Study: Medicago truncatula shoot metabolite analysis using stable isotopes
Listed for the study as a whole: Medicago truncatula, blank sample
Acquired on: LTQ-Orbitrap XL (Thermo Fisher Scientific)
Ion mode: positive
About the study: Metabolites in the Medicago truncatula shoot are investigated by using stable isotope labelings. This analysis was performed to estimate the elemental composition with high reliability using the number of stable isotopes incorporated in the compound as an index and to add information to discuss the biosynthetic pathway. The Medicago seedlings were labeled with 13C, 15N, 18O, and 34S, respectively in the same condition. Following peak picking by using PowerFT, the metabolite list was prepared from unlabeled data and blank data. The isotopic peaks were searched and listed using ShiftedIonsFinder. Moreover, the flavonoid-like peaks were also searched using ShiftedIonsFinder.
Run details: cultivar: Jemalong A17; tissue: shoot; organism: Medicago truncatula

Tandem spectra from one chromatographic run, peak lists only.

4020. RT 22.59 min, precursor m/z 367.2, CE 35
over 25%: m/z 231.1, 249.0, 331.0, 348.4, 349.1
5 to 25%: m/z 127.0, 212.1, 279.1, 288.9, 321.1, 351.2, 358.0
up to 5%: m/z 145.0, 213.1, 227.1, 269.3, 325.4, 350.2

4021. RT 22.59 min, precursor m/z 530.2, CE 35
over 25%: m/z 231.0, 349.0, 359.2, 367.0, 377.1, 395.0, 512.7
5 to 25%: m/z 213.1, 249.1, 315.1, 330.9, 341.1, 348.3, 388.2, 458.9, 476.9, 495.0, 498.3

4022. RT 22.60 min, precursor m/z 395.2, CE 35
over 25%: m/z 377.0
5 to 25%: m/z 231.0, 248.9, 341.2, 351.1, 358.9, 363.1, 385.8
up to 5%: m/z 126.9, 129.1, 147.0, 309.1, 315.2, 333.2, 340.4, 349.2, 378.0, 379.0

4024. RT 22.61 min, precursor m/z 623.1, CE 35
over 25%: m/z 271.1
5 to 25%: m/z 272.2, 447.2
up to 5%: m/z 448.3

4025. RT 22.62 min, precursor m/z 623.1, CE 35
over 25%: m/z 271.2, 272.1, 448.3
5 to 25%: m/z 447.1

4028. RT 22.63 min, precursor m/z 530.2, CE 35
over 25%: m/z 231.0, 348.9, 359.0, 366.9, 377.0, 395.0, 498.2, 512.3
5 to 25%: m/z 213.0, 315.2, 331.1, 341.1, 388.1, 389.2, 476.4, 494.9, 513.1, 521.3

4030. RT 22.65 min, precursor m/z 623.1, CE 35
over 25%: m/z 271.1
5 to 25%: m/z 272.2, 447.2
up to 5%: m/z 448.2

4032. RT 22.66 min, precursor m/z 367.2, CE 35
over 25%: m/z 231.0, 248.9, 331.1, 332.1, 348.4, 349.1
5 to 25%: m/z 127.1, 279.1, 285.3, 297.2, 303.2, 307.3, 313.0, 314.1, 321.3, 330.5, 351.3, 358.3

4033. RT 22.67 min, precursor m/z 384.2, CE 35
over 25%: m/z 366.7
5 to 25%: m/z 230.9, 233.2, 249.1, 365.7
up to 5%: m/z 134.1, 143.1, 187.2, 205.2, 215.2, 248.5, 251.1, 349.0, 351.1, 352.1, 368.3, 374.4, 375.2

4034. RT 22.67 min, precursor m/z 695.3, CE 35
over 25%: m/z 528.1, 535.1, 539.2, 661.2, 662.3, 664.2, 665.2, 678.2, 679.2
5 to 25%: m/z 287.1, 449.1, 540.6, 557.4, 558.4, 599.6, 646.3, 647.3, 653.3

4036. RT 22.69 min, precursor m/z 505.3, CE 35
over 25%: m/z 211.2, 373.0
5 to 25%: m/z 175.2, 193.1
up to 5%: m/z 209.1, 342.1, 343.1, 371.9, 487.3

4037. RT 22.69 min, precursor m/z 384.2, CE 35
over 25%: m/z 249.0, 366.7
5 to 25%: m/z 231.1, 365.8
up to 5%: m/z 134.1, 145.1, 205.2, 215.2, 233.2, 248.3, 331.1, 340.2, 348.5, 349.3, 351.2, 352.2, 374.6, 375.4

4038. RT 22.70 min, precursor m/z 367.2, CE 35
over 25%: m/z 231.0, 249.0, 331.0, 332.1, 349.1
5 to 25%: m/z 127.0, 232.1, 250.1, 279.3, 312.9, 314.1, 330.4, 335.1, 348.4, 350.0, 351.3, 357.4, 358.4

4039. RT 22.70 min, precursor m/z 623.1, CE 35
over 25%: m/z 271.1
5 to 25%: m/z 447.1
up to 5%: m/z 605.3

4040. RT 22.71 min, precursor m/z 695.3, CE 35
over 25%: m/z 528.3, 535.2, 661.2, 662.4, 664.3, 665.3, 679.3
5 to 25%: m/z 287.2, 318.2, 363.2, 539.5, 540.4, 556.4, 557.3, 558.3, 574.3, 647.3, 678.1

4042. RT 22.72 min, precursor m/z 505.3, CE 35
over 25%: m/z 211.1, 373.0
5 to 25%: m/z 175.3, 193.1
up to 5%: m/z 342.6, 343.3

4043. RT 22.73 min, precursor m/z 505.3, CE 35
over 25%: m/z 211.1, 212.3, 373.1, 374.1, 487.4
5 to 25%: m/z 175.3, 193.2, 315.3, 343.2, 344.1, 367.3, 460.2, 461.5, 462.5, 474.2, 488.4, 496.2, 497.0

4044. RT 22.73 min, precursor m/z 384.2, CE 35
over 25%: m/z 249.1, 366.7
5 to 25%: m/z 231.1, 340.1, 365.6
up to 5%: m/z 127.0, 145.0, 205.2, 230.4, 233.2, 268.2, 339.2, 348.3, 349.1, 351.2, 352.3, 374.7, 375.3

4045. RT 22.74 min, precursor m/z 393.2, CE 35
over 25%: m/z 127.1, 145.0, 349.2, 357.2, 360.3, 361.2, 374.4, 375.2
5 to 25%: m/z 149.1, 150.1, 231.1, 249.2, 253.2, 307.1, 331.0, 348.2, 377.3, 384.3

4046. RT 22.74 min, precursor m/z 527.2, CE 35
over 25%: m/z 395.3
5 to 25%: m/z 275.1, 335.3, 396.3, 495.3
up to 5%: m/z 215.2, 233.3, 245.1, 305.3, 317.2, 333.2, 336.4, 389.3, 437.3, 483.3, 494.2, 509.2, 510.8

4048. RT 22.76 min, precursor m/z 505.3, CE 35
over 25%: m/z 211.1, 372.9
5 to 25%: m/z 175.1, 193.2
up to 5%: m/z 343.1

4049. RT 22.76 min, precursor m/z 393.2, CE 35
over 25%: m/z 127.1, 145.0, 357.1, 361.2, 374.1, 375.2
5 to 25%: m/z 149.0, 150.0, 231.1, 249.1, 267.1, 280.4, 331.3, 333.2, 349.2, 360.4, 376.5, 383.7

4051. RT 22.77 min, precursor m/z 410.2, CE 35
over 25%: m/z 392.9
5 to 25%: m/z 127.1, 145.0, 320.2, 375.2, 378.2, 392.1, 401.1
up to 5%: m/z 249.1, 280.2, 329.0, 346.3, 365.1, 366.3, 374.5, 388.4, 390.9, 394.2

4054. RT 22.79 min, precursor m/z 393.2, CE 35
over 25%: m/z 127.0, 145.1
5 to 25%: m/z 149.0, 150.1, 167.0, 249.1, 279.0, 280.1, 373.2, 374.3, 375.2, 376.2
up to 5%: m/z 260.9, 344.3, 349.2, 357.2, 360.4, 361.3

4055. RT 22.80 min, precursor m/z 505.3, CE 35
over 25%: m/z 211.2, 373.0
5 to 25%: m/z 175.2, 193.2, 372.4
up to 5%: m/z 343.1, 348.1, 360.2, 461.2, 469.3, 473.3, 486.6, 487.3, 495.9

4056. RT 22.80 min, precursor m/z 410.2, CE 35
over 25%: m/z 392.9
5 to 25%: m/z 127.1, 145.0, 366.4, 391.4, 392.3, 401.1
up to 5%: m/z 203.2, 249.1, 271.2, 319.1, 320.2, 363.5, 364.3, 375.1, 378.3, 385.4, 393.9

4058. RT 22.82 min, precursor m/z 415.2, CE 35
over 25%: m/z 311.3, 371.2
up to 5%: m/z 227.2, 271.2, 329.2, 383.3, 397.2

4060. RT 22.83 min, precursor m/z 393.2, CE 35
over 25%: m/z 127.1, 145.0, 149.0, 249.2, 375.2
5 to 25%: m/z 150.1, 167.1, 208.3, 231.1, 279.0, 280.1, 344.2, 347.0, 360.4, 361.2, 373.2, 374.3, 376.4

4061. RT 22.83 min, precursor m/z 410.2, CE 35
over 25%: m/z 392.7
5 to 25%: m/z 391.5, 394.1, 401.0
up to 5%: m/z 127.1, 145.2, 202.9, 248.4, 249.2, 277.1, 320.1, 345.7, 347.0, 361.2, 366.3, 374.6, 378.2, 387.7

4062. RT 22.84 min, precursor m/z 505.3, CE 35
over 25%: m/z 211.1, 348.3, 373.1
5 to 25%: m/z 175.3, 193.1, 461.3, 487.2, 495.9
up to 5%: m/z 342.9, 355.1, 419.3, 445.0, 458.9, 469.2, 473.3, 486.3, 488.6, 489.3

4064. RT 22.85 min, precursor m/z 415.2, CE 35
over 25%: m/z 311.2, 371.3
up to 5%: m/z 227.2, 271.2, 329.2, 383.2, 396.4, 397.3, 398.9

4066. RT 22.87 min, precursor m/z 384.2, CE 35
over 25%: m/z 348.9, 366.9
5 to 25%: m/z 231.1, 249.0, 330.9
up to 5%: m/z 127.2, 211.2, 213.1, 350.0, 351.2, 365.2, 367.9

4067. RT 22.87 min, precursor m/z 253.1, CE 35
over 25%: m/z 207.1, 235.0

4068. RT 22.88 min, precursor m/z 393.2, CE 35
over 25%: m/z 145.2, 357.2, 361.2, 373.1, 374.5, 375.3, 376.9
5 to 25%: m/z 149.1, 150.2, 208.3, 249.1, 331.3, 343.3, 344.2, 348.2, 354.9, 360.3, 384.4

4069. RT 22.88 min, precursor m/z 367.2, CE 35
over 25%: m/z 231.0, 331.1, 348.9
5 to 25%: m/z 127.1, 249.0, 307.2, 310.3, 348.2
up to 5%: m/z 213.0, 227.0, 272.3, 284.3, 313.2, 324.3, 325.3, 330.4, 335.3, 358.1

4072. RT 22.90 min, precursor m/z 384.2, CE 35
over 25%: m/z 348.9, 366.9
5 to 25%: m/z 231.1, 330.9, 348.1
up to 5%: m/z 127.1, 213.0, 227.1, 249.1, 313.1, 350.1, 368.0

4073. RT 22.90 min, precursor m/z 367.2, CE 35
over 25%: m/z 231.1, 331.0, 348.9
5 to 25%: m/z 127.1, 248.9, 348.2
up to 5%: m/z 153.1, 213.0, 227.2, 307.3, 310.3, 313.2, 325.3, 330.3, 335.3

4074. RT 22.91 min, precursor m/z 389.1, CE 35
over 25%: m/z 345.2
5 to 25%: m/z 303.3
up to 5%: m/z 327.4

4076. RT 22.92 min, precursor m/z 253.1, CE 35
over 25%: m/z 207.1, 235.0

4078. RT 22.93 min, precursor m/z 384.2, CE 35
over 25%: m/z 348.9, 366.9
5 to 25%: m/z 231.1, 248.9, 331.1
up to 5%: m/z 127.1, 213.1, 227.1, 313.1, 330.5, 349.9, 368.0

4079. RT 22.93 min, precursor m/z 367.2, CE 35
over 25%: m/z 231.1, 331.0, 348.8
5 to 25%: m/z 127.0, 249.0
up to 5%: m/z 153.2, 213.1, 227.3, 313.2

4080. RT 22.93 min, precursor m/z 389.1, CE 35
over 25%: m/z 345.3
5 to 25%: m/z 303.3
up to 5%: m/z 327.2

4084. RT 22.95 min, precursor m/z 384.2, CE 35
over 25%: m/z 348.9, 366.9
5 to 25%: m/z 231.1, 331.0, 348.3
up to 5%: m/z 127.1, 213.0, 249.1, 349.9, 368.0

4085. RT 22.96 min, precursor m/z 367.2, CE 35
over 25%: m/z 231.1, 330.9, 348.9
5 to 25%: m/z 127.0, 213.1, 249.0, 348.1
up to 5%: m/z 153.1, 227.1, 313.2

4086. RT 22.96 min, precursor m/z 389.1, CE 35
over 25%: m/z 345.2
5 to 25%: m/z 303.3
up to 5%: m/z 327.3

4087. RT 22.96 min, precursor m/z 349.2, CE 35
over 25%: m/z 231.1, 331.0
5 to 25%: m/z 127.1, 313.1, 317.3
up to 5%: m/z 109.1, 193.2, 227.2, 287.2, 316.3

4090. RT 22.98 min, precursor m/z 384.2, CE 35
over 25%: m/z 348.9, 366.9
5 to 25%: m/z 231.2, 249.0, 331.0, 348.3
up to 5%: m/z 127.0, 213.1, 227.2, 230.6, 313.0, 367.9

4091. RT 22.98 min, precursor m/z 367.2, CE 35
over 25%: m/z 231.0, 331.0, 348.9
5 to 25%: m/z 127.1, 213.1, 249.1, 348.3
up to 5%: m/z 153.1, 227.1, 248.5, 313.2

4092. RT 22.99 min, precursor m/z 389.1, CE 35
over 25%: m/z 345.3
5 to 25%: m/z 303.2
up to 5%: m/z 327.3

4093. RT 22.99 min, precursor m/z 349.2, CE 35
over 25%: m/z 231.0, 331.0
5 to 25%: m/z 127.0, 313.1
up to 5%: m/z 109.2, 193.1, 227.3, 287.4, 316.4, 317.3

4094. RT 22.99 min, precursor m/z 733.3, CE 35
over 25%: m/z 575.3, 576.3, 577.4, 683.1, 689.4, 701.2, 714.5, 715.4
5 to 25%: m/z 465.5, 501.5, 516.3, 550.5, 557.1, 558.3, 563.2, 571.4, 574.4, 700.0

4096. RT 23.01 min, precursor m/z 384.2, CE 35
over 25%: m/z 348.8, 366.9
5 to 25%: m/z 231.1, 331.0
up to 5%: m/z 127.0, 213.0, 226.9, 249.0, 368.0

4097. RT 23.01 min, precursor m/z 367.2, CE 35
over 25%: m/z 231.1, 330.9, 349.0
5 to 25%: m/z 127.1, 249.0, 348.3
up to 5%: m/z 153.1, 213.1, 227.1, 313.2

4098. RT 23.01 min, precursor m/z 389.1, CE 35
over 25%: m/z 345.2
5 to 25%: m/z 303.3
up to 5%: m/z 327.3

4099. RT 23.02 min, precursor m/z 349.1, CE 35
over 25%: m/z 231.1, 331.0
5 to 25%: m/z 127.0, 313.1
up to 5%: m/z 109.0, 193.1, 227.2, 287.3, 303.3, 317.3

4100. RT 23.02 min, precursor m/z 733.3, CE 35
over 25%: m/z 549.6, 575.2, 576.3, 683.0, 700.1, 701.2, 714.4, 715.3
5 to 25%: m/z 349.2, 423.5, 539.1, 540.4, 557.4, 573.2, 574.3, 577.4, 689.1, 697.5

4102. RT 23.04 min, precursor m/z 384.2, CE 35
over 25%: m/z 348.9, 366.9
5 to 25%: m/z 231.1, 330.9, 348.2
up to 5%: m/z 127.1, 213.1, 249.1, 313.2, 350.0, 367.8

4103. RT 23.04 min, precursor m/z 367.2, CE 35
over 25%: m/z 231.1, 331.2, 348.8
5 to 25%: m/z 127.0, 249.0, 330.5
up to 5%: m/z 153.2, 213.1, 227.1, 313.2

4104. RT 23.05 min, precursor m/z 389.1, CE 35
over 25%: m/z 345.2
5 to 25%: m/z 303.3
up to 5%: m/z 327.3

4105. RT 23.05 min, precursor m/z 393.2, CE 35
over 25%: m/z 145.1, 375.0
5 to 25%: m/z 127.1, 357.2, 373.1
up to 5%: m/z 187.2, 213.1, 231.1, 249.0, 253.2, 331.2, 339.2, 348.4

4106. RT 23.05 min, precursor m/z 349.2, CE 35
over 25%: m/z 231.0, 331.0
5 to 25%: m/z 127.1, 313.1
up to 5%: m/z 109.0, 193.2, 213.0, 287.2, 303.2, 317.2, 340.0

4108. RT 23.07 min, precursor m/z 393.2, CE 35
over 25%: m/z 127.0, 145.0, 375.0
5 to 25%: m/z 231.1, 249.0, 357.0
up to 5%: m/z 149.1, 187.2, 213.1, 253.1, 313.1, 331.2, 339.2, 347.4

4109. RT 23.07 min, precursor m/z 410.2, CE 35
over 25%: m/z 393.0
5 to 25%: m/z 375.1
up to 5%: m/z 145.1, 357.1

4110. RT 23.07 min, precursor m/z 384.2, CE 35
over 25%: m/z 231.0, 349.1, 366.9
5 to 25%: m/z 249.1, 330.9, 348.4
up to 5%: m/z 127.1, 213.2, 226.9, 313.2, 330.3

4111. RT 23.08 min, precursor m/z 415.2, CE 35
over 25%: m/z 371.2
5 to 25%: m/z 329.3
up to 5%: m/z 227.1, 353.2

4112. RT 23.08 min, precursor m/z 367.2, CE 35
over 25%: m/z 231.1, 331.1, 348.9
5 to 25%: m/z 127.0, 249.1
up to 5%: m/z 153.1, 213.1, 227.0, 272.2, 313.2, 330.4, 358.1

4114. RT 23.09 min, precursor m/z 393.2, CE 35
over 25%: m/z 127.0, 145.0, 357.1, 375.0
5 to 25%: m/z 231.2, 249.0, 374.4
up to 5%: m/z 187.1, 213.2, 253.2, 313.1, 331.1, 339.1

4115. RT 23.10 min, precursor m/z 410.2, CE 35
over 25%: m/z 392.9
5 to 25%: m/z 375.2
up to 5%: m/z 145.2, 357.2

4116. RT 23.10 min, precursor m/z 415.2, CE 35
over 25%: m/z 371.3
5 to 25%: m/z 329.2
up to 5%: m/z 227.2, 353.3

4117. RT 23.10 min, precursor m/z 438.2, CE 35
over 25%: m/z 145.0, 375.0, 393.0
5 to 25%: m/z 127.1, 357.1
up to 5%: m/z 187.0, 213.2, 231.0, 249.1, 253.1, 331.2, 339.2, 394.2, 420.3

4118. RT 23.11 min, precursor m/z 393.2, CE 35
over 25%: m/z 145.0, 375.1
5 to 25%: m/z 127.1, 357.1
up to 5%: m/z 213.1, 231.1, 249.2, 331.1, 339.2, 376.0

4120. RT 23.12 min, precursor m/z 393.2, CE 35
over 25%: m/z 127.0, 145.1, 375.1
5 to 25%: m/z 231.1, 249.0, 339.2, 357.0
up to 5%: m/z 149.1, 187.1, 213.1, 253.2, 331.0

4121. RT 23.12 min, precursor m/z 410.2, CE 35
over 25%: m/z 392.9
5 to 25%: m/z 375.2
up to 5%: m/z 145.0, 357.1

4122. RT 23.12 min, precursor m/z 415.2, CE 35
over 25%: m/z 371.2
5 to 25%: m/z 329.3
up to 5%: m/z 227.2, 353.3
